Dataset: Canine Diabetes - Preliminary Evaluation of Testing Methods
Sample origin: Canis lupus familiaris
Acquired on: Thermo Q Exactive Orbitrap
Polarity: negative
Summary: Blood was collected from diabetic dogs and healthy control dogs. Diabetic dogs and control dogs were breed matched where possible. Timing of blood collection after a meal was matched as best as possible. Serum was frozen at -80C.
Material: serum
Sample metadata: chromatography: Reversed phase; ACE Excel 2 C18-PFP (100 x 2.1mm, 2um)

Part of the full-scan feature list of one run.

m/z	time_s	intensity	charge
405.2047	620	3.4e5	1
169.0865	620	1.8e5	1
325.2019	620	1.2e5	1
195.1024	620	8.7e4	-
739.4638	620	8.5e4	1
505.2030	620	8.4e4	1
427.1869	621	1.2e5	1
499.1860	621	1.1e5	1
215.1286	621	1.7e5	1
449.2755	623	1.4e5	1
225.1131	625	1.9e5	1
211.0975	625	1.1e5	1
104.9537	625	1.9e5	-
427.1972	625	9.6e4	1
313.0022	626	8.3e4	-
248.9603	626	1.8e5	-
215.0326	626	1.2e5	-
215.1286	626	6.0e5	1
373.1685	626	8.2e4	1
237.1108	626	7.3e4	-
248.1290	626	2.7e5	1
223.0974	626	7.3e4	1
449.2755	628	6.4e5	1
429.2128	628	2.3e5	1
439.2466	628	2.1e5	1
287.1504	629	7.7e4	1
205.0617	629	2.8e5	1
275.0900	629	1.6e5	1
151.0400	629	1.3e5	-
88.9877	630	5.9e5	-
227.1288	630	3.0e5	1
108.0202	630	9.8e4	-
125.0356	630	1.0e5	-
140.0466	630	1.0e5	-
301.0717	631	9.9e4	1
353.2332	632	2.4e5	1
329.2331	632	1.4e5	1
92.0250	632	3.3e5	-
287.1398	632	1.5e5	1
181.0869	633	4.8e5	1
310.1635	633	1.7e5	1
173.1182	633	1.4e5	1
168.0302	633	6.6e5	1
88.0036	634	1.3e5	-
327.1270	634	9.6e4	1
449.2756	636	6.1e5	1
439.2467	636	1.9e5	1
95.0247	636	8.9e4	-
227.1288	637	2.6e5	1
120.0567	638	1.5e5	1
134.0360	638	1.5e5	-
136.0516	638	2.2e5	-
152.0466	638	1.1e5	-
133.0520	638	8.2e4	-
107.0361	638	3.0e5	1
109.0406	638	4.4e5	-
122.0361	638	2.6e5	-
145.0519	638	2.2e5	-
163.0625	638	2.2e5	-
110.0359	638	1.9e5	-
130.0411	638	1.8e5	-
124.0516	638	1.7e5	-
148.0516	638	1.4e5	-
169.0870	638	1.3e5	1
107.0249	638	1.2e5	-
132.0568	638	1.1e5	-
121.0520	638	1.0e5	-
113.0354	638	1.0e5	-
118.0410	638	9.2e4	-
149.0467	638	9.0e4	-
157.0518	638	7.9e4	-
123.0564	638	7.6e4	-
175.0623	638	7.3e4	-
187.0975	639	9.9e4	-
236.1290	639	1.0e5	1
85.0039	640	6.0e5	-
498.2894	640	1.4e5	1
111.0199	640	1.1e5	-
121.0408	640	7.5e4	-
254.0934	641	2.6e5	1
98.0244	641	1.0e5	-
115.0400	642	3.3e5	1
254.9968	642	3.1e5	1
177.0918	642	1.2e5	1
361.1267	642	1.4e5	1
227.1288	644	1.4e5	1
225.1495	645	1.2e5	1
437.2155	646	2.0e5	1
197.9631	646	8.8e4	-
405.2047	646	9.5e4	1
351.2175	648	9.2e4	1
146.9660	649	1.0e5	-
556.3255	649	8.4e4	-
169.0870	651	8.0e4	-
265.1077	652	1.6e5	-
326.1275	652	1.6e5	1
360.0975	653	5.7e5	-
366.1142	653	5.5e5	1
229.1444	653	2.3e5	-
266.1164	653	1.7e5	-
